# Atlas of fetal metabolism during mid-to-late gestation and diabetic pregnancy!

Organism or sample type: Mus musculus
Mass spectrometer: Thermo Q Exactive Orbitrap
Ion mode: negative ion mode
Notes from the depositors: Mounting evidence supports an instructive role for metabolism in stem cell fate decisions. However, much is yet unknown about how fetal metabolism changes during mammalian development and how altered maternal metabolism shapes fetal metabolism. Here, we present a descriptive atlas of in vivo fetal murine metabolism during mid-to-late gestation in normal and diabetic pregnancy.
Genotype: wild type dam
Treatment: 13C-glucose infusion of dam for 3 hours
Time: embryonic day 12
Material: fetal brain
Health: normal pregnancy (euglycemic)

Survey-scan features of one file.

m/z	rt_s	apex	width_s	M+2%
231.1334	145	4.4e4	46	-
116.9577	145	4.2e4	266	-
182.9461	145	3.2e4	68	-
127.0494	145	2.7e4	56	-
120.9912	148	2.1e5	22	-
176.0368	148	1.8e5	44	-
121.0087	148	1.6e5	19	-
121.0348	148	1.6e5	28	-
188.9845	148	1.1e5	16	-
99.0433	148	7.0e4	43	-
156.9946	148	3.7e4	16	-
105.9341	148	2.7e4	31	-
208.0937	148	2.5e4	34	-
121.0386	151	1.1e5	47	-
241.0813	151	1.0e5	34	-
154.9966	151	5.2e4	19	-
277.0580	151	5.2e4	25	-
119.0232	151	2.4e4	31	-
242.9812	154	1.2e5	41	-
130.9292	154	6.4e4	37	-
123.9003	154	6.2e4	34	-
99.0070	154	5.3e4	47	-
184.9661	154	5.0e4	43	-
121.0069	154	4.9e4	28	-
132.8659	154	4.3e4	28	-
188.0331	154	3.2e4	28	-
125.8984	154	2.8e4	31	-
132.9274	154	2.6e4	37	-
237.0898	157	1.1e5	73	-
130.0127	157	2.8e4	25	-
153.0652	157	1.9e4	22	-
127.0129	157	1.8e4	28	-
304.0766	160	3.5e4	22	-
182.9733	160	3.4e4	298	-
634.3167	160	2.5e4	19	-
157.0599	160	2.1e4	238	-
164.0334	160	2.0e4	28	-
134.8630	160	1.7e4	25	-
151.0493	163	7.9e4	28	-
138.0542	163	5.4e4	50	-
180.0319	163	3.9e4	97	-
161.0801	163	2.6e4	40	-
187.1068	163	2.5e4	50	-
197.0210	163	2.2e4	28	-
111.0069	163	2.2e4	47	-
812.5353	163	1.8e4	25	-
80.0100	163	1.8e4	222	-
357.0595	163	1.8e4	12	-
177.0209	166	9.0e4	34	-
144.0647	166	7.0e4	47	-
280.2129	166	5.1e4	34	-
361.0438	166	4.9e4	50	-
188.0546	166	3.1e4	75	-
211.0359	166	2.8e4	40	-
126.0542	166	2.4e4	59	-
151.0051	170	1.0e5	31	-
121.0469	170	8.6e4	15	-
145.0236	170	4.7e4	31	-
232.1173	170	4.5e4	50	-
137.0337	170	3.9e4	88	-
136.0135	170	3.8e4	22	-
233.1013	170	3.6e4	156	-
195.0143	170	2.8e4	28	-
806.4929	170	2.4e4	22	-
172.0960	173	1.8e5	50	-
182.9544	173	8.1e4	53	-
217.1176	173	6.4e4	37	-
199.0594	173	5.5e4	19	-
155.0695	173	4.8e4	22	-
192.0316	173	3.6e4	34	-
243.1333	173	3.4e4	88	-
184.9507	173	2.9e4	78	-
154.0616	173	2.9e4	12	-
248.1124	173	2.4e4	40	-
228.0496	173	2.3e4	28	-
280.2423	173	1.9e4	22	-
237.1327	173	1.8e4	203	-
119.0696	176	3.8e4	31	-
210.0425	176	1.9e4	31	-
714.5037	176	1.8e4	19	-
255.2175	176	1.6e4	12	-
133.9899	179	2.3e5	28	-
218.9991	179	9.9e4	37	-
183.0277	179	7.3e4	25	-
158.0440	179	5.8e4	47	-
160.0960	179	4.7e4	53	-
280.2500	179	3.7e4	28	-
197.9615	179	3.6e4	25	-
215.1021	179	2.0e4	41	-
153.9797	179	1.9e4	47	-
168.0565	179	1.8e4	188	-
136.9973	182	1.6e5	22	-
227.0655	182	1.5e5	31	11
138.0177	182	8.9e4	41	-
186.1482	182	4.3e4	47	-
255.0872	182	3.3e4	41	-
445.0755	182	2.5e4	15	-
166.0642	182	2.3e4	244	-
100.0386	182	2.1e4	66	-
281.0877	182	2.0e4	28	-
397.1704	182	2.0e4	25	-
182.9756	182	1.8e4	60	-
173.0994	182	1.8e4	40	-
260.1276	182	1.7e4	115	-
242.1745	182	1.3e4	47	-
204.0648	185	2.4e5	31	-
263.0424	185	7.2e4	25	-
223.0741	185	4.2e4	43	-
292.1386	185	4.0e4	50	-
704.3892	185	3.6e4	25	-
280.3102	185	3.4e4	34	-
182.9958	185	2.9e4	41	-
252.0859	185	2.5e4	44	-
89.0501	185	2.1e4	41	-
233.0752	185	2.0e4	16	-
138.9856	185	1.9e4	82	-
136.0385	185	1.3e4	35	-
446.1753	188	9.6e4	31	-
163.0697	188	8.7e4	35	-
254.0785	188	8.7e4	31	-
186.0388	188	5.7e4	35	-
290.0614	188	4.6e4	31	-
136.9895	188	4.5e4	28	-
436.1118	188	3.8e4	31	-
146.0803	188	2.9e4	44	-
259.0127	188	2.9e4	38	-
219.0993	188	1.5e4	32	-
137.9387	191	4.1e4	247	-
207.0643	191	2.9e4	28	-
256.0756	191	2.7e4	28	-
218.0929	191	2.7e4	41	-
201.0861	191	2.1e4	50	-
166.0595	191	1.8e4	48	-
438.1086	191	1.5e4	16	-
281.0973	194	1.4e5	38	-
322.0750	194	6.8e4	47	-
400.0518	194	4.7e4	44	-
182.0442	194	3.8e4	35	-
162.0663	194	2.7e4	41	-
136.0055	194	2.4e4	28	-
154.0127	194	1.9e4	32	-
321.0788	194	1.8e4	41	-
163.0746	194	1.7e4	19	-
138.9395	194	1.4e4	41	-
240.1224	194	1.2e4	28	-
163.0164	198	1.3e5	32	-
182.9541	198	8.0e4	101	-
179.0332	198	5.8e4	35	-
215.0656	198	4.1e4	60	-
218.0907	198	3.9e4	44	-
456.2323	198	3.4e4	35	-
208.0267	198	2.7e4	25	-
166.0437	198	2.2e4	54	-
86.0230	198	1.9e4	85	-
239.0150	198	1.7e4	22	-
451.1705	198	1.7e4	32	-
189.0322	198	1.7e4	32	-
256.0577	198	1.2e4	22	-
90.0171	201	1.3e5	35	-
429.1882	201	4.7e4	41	-
218.1127	201	3.4e4	41	-
218.1107	201	3.1e4	41	-
300.1584	201	2.5e4	16	-
139.0130	201	2.3e4	28	-
140.9762	201	2.2e4	73	-
197.9560	201	1.9e4	73	-
602.3278	201	1.8e4	16	-
151.0106	201	1.6e4	16	-
343.0611	201	1.5e4	22	-
160.9475	201	1.5e4	44	-
218.0876	201	1.3e4	16	-
132.0106	204	1.4e5	35	-
240.0836	204	1.2e5	44	-
392.0663	204	9.0e4	35	-
212.0004	204	4.7e4	19	-
266.0878	204	3.9e4	38	-
218.1355	204	3.9e4	41	-
262.0655	204	3.1e4	38	-
200.0010	204	2.9e4	32	-
220.9345	204	2.7e4	95	-
411.0871	204	1.5e4	13	-
275.9333	204	1.4e4	41	-
344.1095	204	1.4e4	13	-
132.9276	204	1.1e4	25	-
307.1645	204	1.1e4	29	-
462.1887	207	8.3e4	72	-
124.9990	207	6.9e4	41	-
144.0283	207	6.3e4	41	-
88.0387	207	5.9e4	57	-
344.1441	207	1.8e4	44	-
204.9115	207	1.4e4	38	-
257.0760	207	1.4e4	16	-
207.0858	207	1.2e4	25	-
128.0698	207	1.2e4	32	-
73.0278	210	1.3e5	70	-
180.0397	210	5.7e4	41	-
256.0922	210	2.5e4	42	-
181.1329	210	1.4e4	19	-
133.0591	213	3.1e4	41	-
218.1387	213	2.9e4	22	-
166.0221	213	2.4e4	45	-
176.0003	213	1.6e4	25	-
165.0540	213	1.5e4	29	-
161.0072	217	2.1e5	32	-
164.0004	217	1.5e5	29	-
71.0122	217	1.0e5	65	-
408.1123	217	7.2e4	22	-
400.0892	217	4.8e4	41	-
394.0899	217	3.4e4	22	-
110.9739	217	3.4e4	19	-
422.0713	217	1.8e4	29	-
250.9768	217	1.7e4	19	-
190.0702	220	2.2e5	48	-
385.1263	220	1.9e5	26	13
210.9843	220	5.5e4	35	-
166.0392	220	4.8e4	38	-
215.1270	220	4.2e4	67	-
147.0643	220	3.6e4	57	-
370.9528	220	3.0e4	38	-
167.0153	220	3.0e4	13	-
165.9954	220	3.0e4	19	-
274.1106	220	1.9e4	41	-
103.0494	220	1.7e4	67	-
178.9921	220	1.5e4	16	-
355.0595	220	1.3e4	19	-
187.9981	223	7.5e4	38	-
193.0803	223	5.6e4	41	-
377.1034	223	4.7e4	35	-
181.0253	223	4.1e4	54	-
298.9116	223	3.2e4	80	-
301.0706	223	3.1e4	32	-
170.0187	223	3.0e4	38	-
227.9905	223	1.8e4	26	-
306.0248	223	1.5e4	13	-
362.9672	223	1.5e4	29	-
138.9993	223	1.3e4	16	-
421.1657	223	1.3e4	38	-
190.0161	223	1.1e4	16	-
104.9983	223	9.6e3	22	-
142.0490	226	1.5e5	57	-
104.0416	226	8.4e4	86	-
165.9925	226	5.0e4	23	-
100.0022	226	4.3e4	42	-
72.9914	226	3.3e4	45	-
105.0450	226	3.2e4	26	-
179.0097	226	2.8e4	32	-
202.0704	226	2.8e4	99	-
166.0089	229	3.5e4	35	-
251.0771	229	2.1e4	35	-
386.0375	229	1.8e4	19	-
341.9874	229	1.7e4	13	-
257.9231	229	1.6e4	64	-
379.1699	233	2.5e4	16	-
298.1041	233	2.0e4	45	-
368.0270	233	2.0e4	16	-
192.0768	233	1.6e4	38	-
203.0309	233	1.5e4	22	-
92.0222	236	1.0e5	19	-
339.9809	236	9.8e4	41	-
183.0409	236	8.9e4	38	-
198.9524	236	7.1e4	159	-
79.9552	236	7.1e4	41	-
276.9300	236	5.2e4	87	-
235.0707	236	4.4e4	22	-
503.2157	236	3.9e4	54	-
82.9524	236	3.7e4	23	-
206.0110	236	2.9e4	39	-
166.0284	236	2.9e4	26	-
182.8981	236	2.8e4	38	-
163.0381	236	1.7e4	29	-
355.0958	236	1.6e4	76	-
470.0059	236	1.5e4	45	-
89.0102	239	1.3e5	13	-
147.0433	239	8.0e4	26	-
201.0558	239	5.1e4	29	-
199.0370	239	4.4e4	35	-
336.8965	239	2.9e4	83	-
216.0860	239	2.8e4	68	-
351.1303	239	2.7e4	23	-
155.0079	239	2.5e4	22	-
248.0525	239	2.3e4	19	-
359.1226	239	2.2e4	35	-
166.0454	239	2.2e4	32	-
353.1130	239	2.1e4	19	-
121.0428	239	2.1e4	22	-
208.0596	239	2.0e4	45	-
411.1067	239	2.0e4	38	-
334.0248	239	1.9e4	32	-
103.0501	239	1.7e4	35	-
410.0395	239	1.7e4	48	-
417.9580	239	1.7e4	29	-
185.0550	239	1.6e4	60	-
169.0601	239	1.3e4	35	-
410.0850	242	1.8e5	23	19
338.0348	242	9.2e4	23	-
193.0603	242	8.9e4	29	-
270.9739	242	8.7e4	29	-
188.0501	242	8.5e4	22	-
92.0095	242	7.6e4	33	-
92.0566	242	7.5e4	33	-
350.1071	242	7.3e4	39	-
150.0211	242	6.5e4	38	-
115.0187	242	5.4e4	29	-
234.0966	242	2.9e4	42	-
269.9776	242	2.8e4	29	-
164.0334	242	2.1e4	102	-
361.1483	242	1.8e4	166	-
202.9865	242	1.7e4	32	-
134.9712	242	1.7e4	19	-
211.0068	242	1.7e4	29	-
189.0535	245	2.2e5	26	48
89.0172	245	2.1e5	22	-
408.1388	245	7.4e4	22	-
287.9880	245	4.3e4	29	-
291.9944	245	4.2e4	29	-
377.1398	245	4.1e4	121	-
192.9963	245	3.2e4	26	-
433.0706	245	3.1e4	19	-
265.0426	245	2.8e4	22	-
217.0507	245	2.8e4	36	-
93.0336	245	2.6e4	22	-
133.0295	245	2.6e4	29	-
330.1284	245	2.1e4	35	-
305.0860	245	2.1e4	19	-
375.1572	245	1.5e4	23	-
127.0130	245	1.4e4	64	-
125.0225	245	1.4e4	41	-
178.0240	245	1.3e4	29	-
89.0443	249	2.4e5	13	21
89.0352	249	1.6e5	13	-
89.0269	249	1.5e5	29	-
288.9843	249	1.4e5	29	-
168.0482	249	1.4e5	283	-
243.0605	249	1.2e5	33	-
90.0170	249	1.2e5	26	-
90.0355	249	1.1e5	26	-
187.0470	249	1.0e5	29	-
92.0088	249	8.0e4	13	-
148.0596	249	6.1e4	39	-
296.0982	249	5.8e4	42	-
172.0596	249	5.3e4	36	-
92.0452	249	4.3e4	19	-
164.0562	249	4.1e4	36	-
92.0370	249	3.8e4	39	-
182.9285	249	3.7e4	26	-
279.0372	249	3.0e4	23	-
215.0454	249	2.8e4	121	-
192.0641	249	2.7e4	29	-
167.0519	249	2.6e4	244	-
272.0171	249	2.3e4	108	-
413.1653	249	1.8e4	22	-
269.1015	249	1.8e4	61	-
312.0094	249	1.7e4	74	-
236.1721	249	1.6e4	153	-
165.0208	249	1.5e4	19	-
100.0207	249	1.5e4	61	-
92.0430	252	1.5e5	19	-
92.0559	252	1.2e5	26	-
239.0383	252	9.9e4	26	-
217.0335	252	7.0e4	33	-
233.0821	252	6.9e4	22	-
90.0485	252	6.1e4	26	-
224.0209	252	6.1e4	39	-
183.0285	252	5.2e4	128	-
92.0386	252	5.1e4	23	-
174.0754	252	4.9e4	36	-
149.0540	252	4.9e4	29	-
162.0211	252	4.8e4	29	-
404.1285	252	4.3e4	23	-
188.9375	252	3.4e4	111	-
290.0275	252	3.0e4	111	-
166.9555	252	2.8e4	46	-
343.0612	252	2.7e4	32	-
232.9230	252	2.5e4	42	-
232.0857	252	2.4e4	17	-
236.0922	252	2.2e4	13	-
219.0756	252	2.1e4	20	-
262.1432	252	1.5e4	42	-
187.0126	252	1.4e4	16	-
92.0234	255	1.6e5	26	-
223.0376	255	8.2e4	29	-
122.9656	255	6.8e4	121	-
90.0364	255	6.5e4	10	-
184.9661	255	5.8e4	125	-
328.0433	255	4.3e4	39	-
174.0388	255	3.9e4	36	-
110.0341	255	2.9e4	52	-
317.0153	255	2.4e4	22	-
110.0229	255	2.4e4	257	-
238.0421	255	2.0e4	19	-
117.0366	255	1.5e4	26	-
151.0381	255	1.5e4	68	-
173.9557	255	1.5e4	80	-
89.0338	258	2.3e5	29	-
91.0382	258	2.0e5	30	-
172.9561	258	1.8e5	90	-
89.0291	258	1.6e5	29	-
92.0421	258	1.5e5	29	-
181.0157	258	1.3e5	20	-
221.0104	258	1.1e5	36	-
